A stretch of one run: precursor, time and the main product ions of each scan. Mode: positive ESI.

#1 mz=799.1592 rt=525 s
• 799.156;100
• 797.148;33
• 797.141;32
• 590.158;23
• 591.164;19
• 615.177;18
• 619.163;17
• 532.157;17
• 617.147;16
• 343.239;15
• 459.558;13
• 314.983;13
• 588.105;12
• 540.125;12
• 726.422;12
• 703.403;11
• 618.850;11
• 641.611;11

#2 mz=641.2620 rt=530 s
• 430.182;100
• 412.165;60
• 302.105;56
• 618.691;46
• 206.087;44
• 344.225;44
• 341.208;41
• 145.016;39
• 567.170;39
• 616.179;39
• 590.163;38
• 420.202;36
• 387.200;36
• 639.365;35
• 325.201;34
• 354.115;34
• 261.113;33
• 323.210;33

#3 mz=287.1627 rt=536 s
• 287.161;100
• 105.071;10
• 247.121;6
• 95.049;6
• 271.158;6
• 119.088;6
• 171.064;5
• 227.179;5
• 111.116;5
• 269.181;5
• 230.159;5
• 257.007;5
• 269.156;5
• 249.919;4
• 248.176;4
• 157.109;4
• 158.073;4
• 131.002;4

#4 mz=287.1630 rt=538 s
• 287.161;100
• 269.186;39
• 185.096;18
• 285.277;18
• 171.076;17
• 244.018;15
• 180.172;14
• 226.988;14
• 142.077;12
• 145.102;12
• 248.942;12
• 270.195;12
• 195.117;11
• 233.088;11
• 145.062;11
• 213.129;11
• 143.088;11
• 196.005;11

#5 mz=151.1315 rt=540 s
• 135.104;100
• 134.096;24
• 151.131;19
• 120.082;18
• 136.107;14
• 132.082;3
• 118.065;2
• 131.999;2
• 103.053;2

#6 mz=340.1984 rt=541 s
• 338.106;100
• 163.075;71
• 210.146;67
• 292.235;62
• 242.912;58
• 338.227;58
• 338.280;56
• 305.087;53
• 294.146;50
• 94.073;49
• 324.125;48
• 177.132;45
• 301.087;45
• 313.018;45
• 323.194;45
• 268.269;44
• 338.337;44
• 275.234;42

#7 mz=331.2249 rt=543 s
• 329.207;100
• 312.327;53
• 329.246;39
• 217.080;37
• 257.150;34
• 269.195;34
• 227.057;33
• 230.990;33
• 214.106;31
• 265.139;31
• 277.978;30
• 309.160;30
• 317.201;30
• 144.092;29
• 286.304;28
• 315.191;28
• 209.132;28
• 239.100;28

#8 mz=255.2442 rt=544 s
• 255.244;100
• 130.157;46
• 156.136;32
• 239.161;17
• 98.977;17
• 213.919;16
• 218.087;15
• 133.090;15
• 205.097;14
• 201.160;14
• 212.008;14
• 171.118;13
• 164.938;12
• 202.030;12
• 121.098;12
• 173.131;11
• 214.992;11
• 225.123;11

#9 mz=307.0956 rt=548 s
• 307.093;100
• 163.077;43
• 305.150;25
• 262.195;22
• 213.160;19
• 291.195;19
• 305.249;18
• 107.088;17
• 145.129;16
• 290.216;16
• 287.235;16
• 200.046;15
• 254.906;15
• 200.159;15
• 242.048;15
• 239.081;15
• 245.113;15
• 187.150;14

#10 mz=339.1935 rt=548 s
• 339.189;100
• 337.268;46
• 337.103;44
• 226.955;34
• 302.233;31
• 165.127;31
• 230.948;31
• 208.928;30
• 120.989;28
• 273.220;28
• 291.225;28
• 282.077;26
• 109.064;26
• 271.021;25
• 284.869;25
• 248.958;24
• 159.116;23
• 163.077;23

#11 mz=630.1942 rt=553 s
• 630.190;100
• 572.167;36
• 557.163;33
• 571.174;29
• 558.166;29
• 301.144;14
• 467.841;14
• 500.772;14
• 497.136;14
• 498.601;14
• 499.146;14
• 513.175;14
• 520.677;13
• 581.718;13
• 463.487;13
• 550.460;13
• 323.162;12
• 498.148;12

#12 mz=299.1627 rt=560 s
• 299.161;100
• 257.253;14
• 266.252;14
• 253.186;10
• 265.252;10
• 169.102;9
• 105.067;8
• 247.244;8
• 260.044;8
• 221.131;8
• 109.099;8
• 179.180;8
• 229.188;8
• 157.152;8
• 184.083;8
• 224.897;8
• 281.185;8
• 191.104;8

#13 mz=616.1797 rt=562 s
• 616.175;100
• 557.161;77
• 558.166;35
• 343.224;33
• 614.173;18
• 498.141;15
• 499.155;14
• 341.204;13
• 559.168;10
• 325.212;10
• 266.931;9
• 236.127;9
• 555.166;9
• 337.267;9
• 568.412;8
• 395.096;8
• 602.166;8
• 519.593;8

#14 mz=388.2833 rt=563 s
• 388.281;100
• 326.221;19
• 344.984;16
• 275.085;16
• 317.144;16
• 308.255;15
• 248.060;15
• 308.080;14
• 253.079;14
• 295.055;13
• 167.035;13
• 353.105;13
• 353.958;12
• 317.095;12
• 345.062;12
• 166.994;12
• 163.146;11
• 227.174;11

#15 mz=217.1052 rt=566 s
• 217.102;100
• 183.120;31
• 156.111;17
• 157.099;16
• 185.127;16
• 174.118;15
• 192.135;15
• 170.934;13
• 146.998;13
• 97.986;12
• 121.066;12
• 125.040;12
• 118.015;12
• 165.111;11
• 194.134;11
• 210.213;11
• 176.098;11
• 114.997;11

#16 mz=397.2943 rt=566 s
• 397.292;100
• 356.206;25
• 298.204;17
• 374.225;15
• 172.115;14
• 280.187;14
• 357.211;13
• 355.216;11
• 360.004;11
• 281.189;10
• 318.212;10
• 240.925;10
• 357.242;10
• 341.725;10
• 212.139;9
• 265.940;9
• 382.307;9
• 131.000;9

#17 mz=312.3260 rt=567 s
• 312.326;100
• 291.728;22
• 240.150;13
• 296.174;13
• 310.183;13
• 253.151;13
• 291.232;13
• 300.240;13
• 149.058;13
• 249.145;13
• 292.228;13
• 237.104;12
• 237.067;12
• 256.022;12
• 168.889;11
• 167.084;11
• 281.139;11
• 169.029;11

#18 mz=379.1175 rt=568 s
• 163.074;100
• 105.031;36
• 341.208;19
• 360.015;14
• 368.719;14
• 357.215;14
• 345.143;14
• 206.004;13
• 339.192;13
• 319.224;13
• 320.998;13
• 337.233;12
• 352.193;12
• 206.075;11
• 238.869;11
• 247.205;11
• 281.974;11
• 335.192;11

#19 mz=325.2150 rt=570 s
• 325.213;100
• 323.191;14
• 277.096;9
• 291.164;7
• 135.123;7
• 199.065;7
• 109.101;6
• 285.184;6
• 90.976;6
• 151.145;6
• 161.963;5
• 137.136;5
• 285.285;5
• 308.265;5
• 179.145;5
• 262.140;5
• 282.974;5
• 170.102;5

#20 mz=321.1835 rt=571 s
• 321.182;100
• 303.228;20
• 319.223;15
• 302.676;10
• 164.935;10
• 107.088;9
• 173.136;9
• 238.002;9
• 274.910;9
• 281.115;8
• 168.926;8
• 292.922;8
• 149.138;8
• 163.148;8
• 190.082;8
• 263.195;8
• 273.223;7
• 147.116;7

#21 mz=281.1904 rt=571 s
• 281.189;100
• 279.236;30
• 253.158;25
• 211.110;23
• 207.122;21
• 209.143;21
• 193.096;17
• 264.139;16
• 217.955;16
• 152.153;16
• 265.162;16
• 213.995;15
• 248.157;15
• 121.064;14
• 198.100;14
• 157.064;14
• 239.135;14
• 170.066;14

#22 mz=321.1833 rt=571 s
• 321.180;100
• 99.042;9
• 191.190;9
• 274.253;8
• 146.072;8
• 155.085;8
• 303.230;8
• 107.086;7
• 275.227;7
• 283.209;7
• 222.115;7
• 158.931;6
• 176.145;6
• 206.035;6
• 221.149;6
• 230.923;6
• 290.143;6
• 301.220;6

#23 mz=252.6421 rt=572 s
• 136.932;100
• 154.941;76
• 118.922;60
• 110.980;24
• 190.957;21
• 95.089;20
• 198.998;20
• 191.180;19
• 110.091;17
• 167.960;17
• 120.915;16
• 212.147;16
• 105.030;16
• 153.955;16
• 149.133;14
• 179.975;14
• 170.011;14
• 234.185;14

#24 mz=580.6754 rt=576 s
• 580.676;100
• 551.659;59
• 576.216;47
• 552.020;45
• 254.150;45
• 154.054;44
• 423.708;42
• 223.133;41
• 265.178;41
• 133.085;40
• 189.041;40
• 276.153;40
• 449.835;40
• 578.616;40
• 579.010;37
• 315.848;36
• 408.692;35
• 475.201;35

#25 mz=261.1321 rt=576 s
• 261.132;100
• 100.989;16
• 259.282;15
• 233.194;15
• 197.015;14
• 172.114;14
• 191.151;13
• 134.979;13
• 158.988;13
• 173.999;13
• 116.971;12
• 259.171;12
• 203.128;12
• 209.063;12
• 162.100;12
• 224.932;12
• 246.105;11
• 206.098;11

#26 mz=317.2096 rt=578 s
• 317.207;100
• 196.116;18
• 315.149;14
• 157.099;13
• 214.120;12
• 315.194;10
• 289.117;9
• 273.187;9
• 133.101;9
• 305.139;9
• 228.890;9
• 263.172;8
• 145.899;8
• 301.214;7
• 215.091;7
• 273.213;7
• 197.007;7
• 248.904;7

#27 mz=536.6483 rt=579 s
• 536.644;100
• 507.273;38
• 365.143;34
• 533.275;25
• 419.468;23
• 241.101;22
• 177.111;21
• 472.511;21
• 507.968;21
• 474.082;21
• 431.233;20
• 212.145;20
• 189.068;19
• 444.013;19
• 254.150;19
• 298.174;19
• 534.635;19
• 419.220;18

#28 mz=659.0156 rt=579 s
• 365.135;100
• 366.137;35
• 616.166;22
• 617.180;9
• 596.280;8
• 618.174;8
• 521.868;8
• 521.968;8
• 458.534;8
• 600.662;8
• 392.217;7
• 316.224;7
• 317.197;7
• 386.185;7
• 365.234;7
• 531.111;7
• 655.651;7
• 282.024;7

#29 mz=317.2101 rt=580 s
• 317.207;100
• 301.211;22
• 133.065;14
• 131.089;14
• 155.115;13
• 315.212;12
• 240.187;12
• 308.973;12
• 171.079;12
• 229.164;11
• 255.134;11
• 299.199;11
• 189.088;10
• 240.104;10
• 177.167;10
• 173.129;10
• 251.138;10
• 294.092;10

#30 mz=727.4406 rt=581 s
• 727.431;100
• 365.136;33
• 589.552;27
• 381.107;25
• 382.110;20
• 383.108;16
• 366.134;14
• 388.274;13
• 724.936;13
• 247.210;12
• 383.244;12
• 136.103;12
• 155.095;12
• 288.927;12
• 386.241;12
• 163.077;11
• 385.112;11
• 388.191;11

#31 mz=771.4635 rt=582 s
• 365.136;100
• 771.458;52
• 734.882;29
• 735.377;25
• 427.104;17
• 445.122;17
• 596.922;16
• 433.271;15
• 184.071;15
• 768.587;14
• 735.877;13
• 172.998;13
• 430.164;13
• 444.189;13
• 446.137;13
• 595.372;13
• 728.209;13
• 454.333;13

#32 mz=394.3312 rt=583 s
• 394.326;100
• 392.310;19
• 248.054;13
• 359.021;13
• 392.083;12
• 335.091;12
• 372.262;12
• 233.130;11
• 355.185;11
• 184.075;11
• 204.083;11
• 358.002;11
• 383.274;11
• 249.070;10
• 359.751;10
• 188.120;10
• 99.991;10
• 260.185;10

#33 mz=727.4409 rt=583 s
• 727.432;100
• 365.136;40
• 383.111;21
• 260.079;14
• 196.111;13
• 683.393;13
• 388.281;11
• 382.103;11
• 643.977;11
• 382.133;11
• 293.195;10
• 574.387;10
• 425.962;10
• 563.526;10
• 554.248;9
• 596.013;9
• 698.071;9
• 703.392;9

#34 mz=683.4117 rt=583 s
• 365.135;100
• 341.208;42
• 366.140;23
• 683.407;16
• 343.221;8
• 342.214;8
• 133.086;6
• 663.383;6
• 358.194;4
• 562.969;4
• 646.829;4
• 144.076;4
• 385.225;4
• 513.284;4
• 548.286;4
• 362.224;4
• 644.184;4
• 365.055;3

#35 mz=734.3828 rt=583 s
• 394.329;100
• 392.309;36
• 734.386;34
• 365.137;24
• 388.281;20
• 393.316;19
• 644.013;18
• 731.882;15
• 184.074;13
• 395.332;13
• 389.289;13
• 592.582;13
• 395.221;12
• 732.580;12
• 185.075;11
• 683.408;11
• 691.886;11
• 398.008;10

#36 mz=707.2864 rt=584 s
• 365.134;100
• 366.139;25
• 705.418;21
• 388.276;10
• 243.096;5
• 184.073;5
• 408.884;5
• 704.562;5
• 643.995;4
• 600.082;4
• 367.136;4
• 158.971;4
• 341.206;4
• 291.222;3
• 491.975;3
• 420.186;3
• 705.572;3
• 167.099;3

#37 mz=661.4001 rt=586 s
• 362.913;100
• 365.135;81
• 341.207;62
• 661.393;48
• 364.910;32
• 380.926;24
• 342.211;22
• 363.919;16
• 359.216;10
• 361.223;10
• 617.174;9
• 659.416;9
• 343.222;8
• 300.989;8
• 484.811;8
• 361.081;7
• 640.981;7
• 127.147;7

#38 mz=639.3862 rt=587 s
• 341.209;100
• 639.381;47
• 337.104;31
• 327.236;27
• 343.224;26
• 325.209;15
• 322.975;14
• 337.181;14
• 342.210;14
• 441.885;13
• 357.223;12
• 338.950;11
• 339.191;11
• 336.159;11
• 335.262;11
• 595.167;10
• 338.116;10
• 335.200;10

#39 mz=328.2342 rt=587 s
• 328.230;100
• 326.216;44
• 205.119;16
• 131.004;14
• 240.021;14
• 204.971;14
• 165.168;13
• 263.172;13
• 326.347;13
• 272.172;13
• 264.932;12
• 306.688;12
• 137.012;12
• 155.013;12
• 285.171;12
• 213.120;12
• 270.225;12
• 271.171;12

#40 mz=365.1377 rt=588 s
• 365.133;100
• 327.228;33
• 322.974;13
• 325.210;10
• 323.980;7
• 284.983;6
• 121.097;6
• 296.181;5
• 208.968;5
• 147.116;5
• 161.091;5
• 244.102;5
• 223.118;5
• 248.913;5
• 199.065;5
• 341.151;5
• 326.213;5
• 348.296;4

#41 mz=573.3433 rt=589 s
• 573.339;100
• 327.234;30
• 323.846;19
• 124.078;17
• 333.206;16
• 485.284;16
• 551.653;16
• 557.265;15
• 499.290;15
• 570.645;15
• 255.090;15
• 242.205;14
• 179.116;14
• 348.052;14
• 571.377;14
• 122.080;13
• 410.142;13
• 319.189;13

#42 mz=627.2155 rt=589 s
• 327.228;100
• 325.213;39
• 328.235;25
• 322.972;21
• 326.215;20
• 307.198;13
• 624.041;11
• 322.183;8
• 323.191;8
• 323.971;8
• 201.081;8
• 412.151;8
• 624.318;8
• 468.190;7
• 528.870;7
• 309.199;7
• 334.941;7
• 435.856;7

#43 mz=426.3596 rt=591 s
• 426.358;100
• 355.218;12
• 144.100;7
• 374.231;7
• 345.391;6
• 338.217;5
• 367.280;5
• 319.196;5
• 308.989;5
• 400.139;5
• 337.197;4
• 149.131;4
• 424.411;4
• 95.088;4
• 256.102;4
• 371.986;4
• 404.242;4
• 351.182;4

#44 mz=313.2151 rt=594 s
• 313.216;100
• 263.238;18
• 279.193;18
• 116.988;17
• 221.960;14
• 149.058;13
• 221.223;13
• 118.927;13
• 161.141;13
• 109.099;12
• 137.099;12
• 165.165;12
• 295.178;12
• 173.129;12
• 177.164;12
• 273.181;12
• 125.093;11
• 226.952;11

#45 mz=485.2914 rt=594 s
• 485.289;100
• 406.213;18
• 323.108;17
• 445.376;17
• 298.171;16
• 240.916;16
• 416.697;16
• 392.939;15
• 401.167;15
• 456.091;15
• 284.063;14
• 323.200;14
• 482.775;14
• 310.039;14
• 279.054;13
• 483.301;13
• 262.998;12
• 336.243;12

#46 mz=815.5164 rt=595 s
• 815.509;100
• 184.075;49
• 491.340;16
• 372.166;12
• 486.947;12
• 536.988;12
• 125.004;12
• 125.095;12
• 505.240;12
• 527.032;11
• 185.084;11
• 282.280;11
• 529.859;11
• 186.089;11
• 423.128;11
• 633.205;11
• 679.841;11
• 520.124;10

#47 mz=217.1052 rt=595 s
• 217.105;100
• 172.109;17
• 195.142;16
• 161.118;15
• 206.130;15
• 133.033;14
• 129.068;13
• 183.083;13
• 135.985;13
• 173.103;13
• 178.108;13
• 196.114;12
• 133.097;11
• 179.084;11
• 118.969;11
• 212.951;10
• 121.059;10
• 155.056;8

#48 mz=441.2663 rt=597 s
• 441.261;100
• 305.000;15
• 328.941;14
• 324.204;14
• 247.982;14
• 248.154;13
• 172.117;13
• 155.098;13
• 137.136;13
• 429.320;13
• 269.075;12
• 123.045;12
• 255.074;12
• 375.201;12
• 419.232;12
• 167.991;12
• 298.948;12
• 165.086;11

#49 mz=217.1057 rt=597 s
• 217.106;100
• 186.135;16
• 215.158;15
• 211.024;12
• 181.055;12
• 177.008;11
• 200.029;11
• 128.981;9
• 136.924;9
• 199.990;7

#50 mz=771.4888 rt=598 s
• 771.484;100
• 317.063;5
• 493.362;4
• 602.580;3
• 195.064;3
• 406.912;3
• 585.237;3
• 613.908;3
• 727.833;3
• 431.240;3
• 441.282;3
• 763.156;3
• 158.963;3
• 471.292;3
• 498.801;3
• 613.144;3
• 443.220;3
• 457.023;3

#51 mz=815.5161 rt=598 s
• 815.511;100
• 184.073;18
• 813.671;6
• 813.349;4
• 777.951;4
• 729.375;4
• 276.037;4
• 390.202;4
• 470.182;4
• 775.156;4
• 342.310;3
• 792.674;3
• 680.838;3
• 247.202;3
• 331.987;3
• 226.952;3
• 550.960;3
• 143.084;3

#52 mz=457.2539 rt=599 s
• 457.252;100
• 221.175;33
• 236.159;17
• 285.143;15
• 178.117;14
• 323.148;11
• 304.990;11
• 150.095;10
• 415.021;10
• 222.180;10
• 108.044;9
• 423.300;9
• 94.025;9
• 347.948;9
• 455.276;9
• 308.279;9
• 286.143;9
• 152.067;8

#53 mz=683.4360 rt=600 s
• 683.433;100
• 365.126;4
• 174.956;3
• 626.358;3
• 419.257;3
• 585.906;3
• 521.155;3
• 631.874;3
• 320.980;3
• 587.246;3
• 341.201;2
• 394.997;2
• 575.294;2
• 392.308;2
• 185.086;2
• 596.659;2
• 538.858;2
• 623.015;2

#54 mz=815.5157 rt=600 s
• 815.508;100
• 184.072;49
• 352.742;9
• 378.404;9
• 813.758;9
• 301.137;8
• 771.464;8
• 332.861;8
• 366.148;8
• 743.205;8
• 116.050;8
• 463.110;8
• 479.310;8
• 493.137;8
• 613.302;8
• 660.470;8
• 733.687;8
• 747.884;8

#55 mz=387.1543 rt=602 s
• 327.228;100
• 328.231;32
• 329.237;8
• 311.050;5
• 169.122;5
• 312.100;5
• 356.663;5
• 185.203;5
• 316.220;5
• 328.284;5
• 353.206;5
• 385.262;5
• 208.968;5
• 387.156;5
• 317.999;4
• 340.027;4
• 345.943;4
• 371.779;4

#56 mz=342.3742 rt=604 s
• 342.372;100
• 230.249;10
• 156.180;8
• 174.181;7
• 338.063;5
• 169.091;5
• 276.940;4
• 340.198;4
• 304.236;4
• 232.120;4
• 302.967;4
• 186.926;4
• 299.237;4
• 284.076;4
• 105.034;4
• 267.168;4
• 310.310;4
• 267.272;4

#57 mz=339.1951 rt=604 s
• 339.193;100
• 249.133;21
• 174.188;20
• 267.972;15
• 230.248;14
• 187.082;13
• 337.107;13
• 185.127;12
• 227.069;12
• 263.928;12
• 320.984;12
• 175.114;12
• 290.173;12
• 315.198;11
• 179.084;11
• 269.147;10
• 140.911;10
• 207.985;10

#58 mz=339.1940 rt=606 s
• 339.190;100
• 337.102;26
• 337.267;17
• 194.093;10
• 113.108;10
• 119.082;10
• 288.887;10
• 230.253;10
• 135.003;9
• 313.254;9
• 202.075;8
• 201.866;8
• 160.924;8
• 212.232;8
• 151.150;8
• 257.103;7
• 337.167;7
• 149.007;7

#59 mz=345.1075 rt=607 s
• 345.106;100
• 156.139;15
• 343.378;12
• 343.223;10
• 156.078;3
• 156.193;3
• 105.034;3
• 263.105;3
• 282.967;3
• 163.085;3
• 301.027;3
• 341.067;3
• 298.339;3
• 342.372;3
• 100.077;3
• 135.076;3
• 242.909;2
• 292.065;2

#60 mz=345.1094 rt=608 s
• 345.107;100
• 156.138;19
• 343.224;2
• 157.142;2
• 342.368;1
• 343.379;1
• 163.075;1
• 323.216;1
• 100.079;1
• 246.046;1
• 226.068;1
• 297.141;1

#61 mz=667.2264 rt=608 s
• 345.107;100
• 346.109;18
• 156.138;10
• 347.104;8

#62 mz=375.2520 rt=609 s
• 375.250;100
• 247.940;13
• 178.015;12
• 358.243;11
• 343.670;11
• 210.033;11
• 256.898;11
• 277.971;11
• 217.089;10
• 332.945;10
• 342.667;10
• 180.074;10
• 168.964;10
• 171.059;9
• 355.330;9
• 306.970;9
• 176.061;9
• 277.076;9

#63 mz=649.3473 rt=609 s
• 327.229;100
• 345.106;43
• 325.212;31
• 328.233;17
• 346.104;13
• 156.139;12
• 329.248;12
• 347.108;9
• 326.214;7
• 323.201;6
• 325.970;6
• 646.890;5
• 188.104;5
• 348.248;4
• 203.011;4
• 293.983;4
• 201.134;4
• 632.634;4

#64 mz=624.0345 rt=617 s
• 622.030;100
• 540.005;16
• 393.970;5
• 475.992;4
• 413.976;4
• 477.990;4
• 558.014;3
• 455.983;3

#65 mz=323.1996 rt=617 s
• 321.212;100
• 107.088;92
• 321.241;84
• 285.232;71
• 201.163;69
• 303.231;60
• 149.092;58
• 169.991;58
• 203.180;57
• 143.001;56
• 305.240;55
• 221.875;53
• 277.099;53
• 287.245;52
• 135.114;51
• 308.136;51
• 277.242;49
• 285.289;49

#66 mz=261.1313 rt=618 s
• 261.128;100
• 243.216;14
• 179.068;12
• 226.161;11
• 97.989;11
• 222.179;11
• 184.935;11
• 226.122;10
• 228.105;10
• 135.081;10
• 201.132;10
• 169.905;9
• 231.205;9
• 121.031;9
• 221.143;8
• 184.986;8
• 208.123;8
• 107.041;7

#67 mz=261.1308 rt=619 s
• 261.129;100
• 245.176;18
• 222.184;16
• 234.064;14
• 173.137;14
• 136.017;13
• 219.106;13
• 197.966;12
• 239.137;12
• 259.111;12
• 214.858;11
• 177.156;11
• 160.117;11
• 191.022;11
• 219.053;10
• 151.045;10
• 171.082;10
• 238.002;10

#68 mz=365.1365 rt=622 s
• 365.137;100
• 327.226;72
• 323.199;37
• 222.937;18
• 326.214;18
• 286.311;17
• 142.934;16
• 233.070;16
• 255.119;16
• 355.203;16
• 221.113;15
• 246.886;15
• 288.876;15
• 316.096;15
• 363.039;15
• 276.232;15
• 209.043;14
• 210.984;14

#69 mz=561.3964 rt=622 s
• 561.394;100
• 123.116;11
• 350.951;11
• 473.026;11
• 408.994;11
• 180.100;11
• 455.284;10
• 351.305;10
• 473.177;10
• 172.111;10
• 303.200;10
• 196.119;10
• 415.832;10
• 311.120;9
• 431.170;9
• 389.008;9
• 445.049;9
• 166.090;9

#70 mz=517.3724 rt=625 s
• 517.370;100
• 107.969;16
• 247.240;16
• 237.223;16
• 154.014;14
• 338.923;14
• 477.560;14
• 270.985;14
• 378.265;13
• 257.154;12
• 323.112;12
• 119.086;12
• 193.999;12
• 327.226;12
• 341.169;12
• 135.076;11
• 480.312;11
• 377.077;11

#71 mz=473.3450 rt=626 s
• 473.347;100
• 183.207;12
• 191.077;9
• 412.738;9
• 335.824;8
• 471.260;8
• 427.294;8
• 173.074;8
• 221.143;8
• 247.218;7
• 306.016;7
• 376.100;7
• 405.207;7
• 95.086;7
• 193.052;7
• 396.101;7
• 122.058;7
• 395.262;7

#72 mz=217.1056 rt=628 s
• 217.105;100
• 187.122;14
• 215.082;12
• 112.989;12
• 147.991;12
• 179.095;11
• 167.071;10
• 179.036;10
• 149.005;9
• 116.973;8
• 170.988;8
• 173.024;7
• 174.993;7
• 182.074;6
• 201.106;5

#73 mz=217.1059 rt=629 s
• 217.104;100
• 193.115;15
• 195.101;10
• 156.990;8
• 115.044;8
• 129.073;8
• 128.060;7
• 169.975;7
• 201.126;7
• 160.992;7
• 141.082;6
• 177.005;6
• 198.978;6
• 174.992;6
• 168.988;4

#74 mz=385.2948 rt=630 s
• 385.292;100
• 327.228;45
• 328.228;11
• 257.262;10
• 258.986;10
• 303.161;9
• 342.243;9
• 351.017;9
• 297.024;8
• 326.225;8
• 333.170;8
• 329.251;8
• 343.215;8
• 356.670;8
• 380.998;8
• 383.317;8
• 310.302;8
• 344.234;8

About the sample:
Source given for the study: mixed oral bacterial isolates
Instrument: maXis
Material: biofilm extract
Title: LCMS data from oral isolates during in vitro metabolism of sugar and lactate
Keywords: oral bacteria
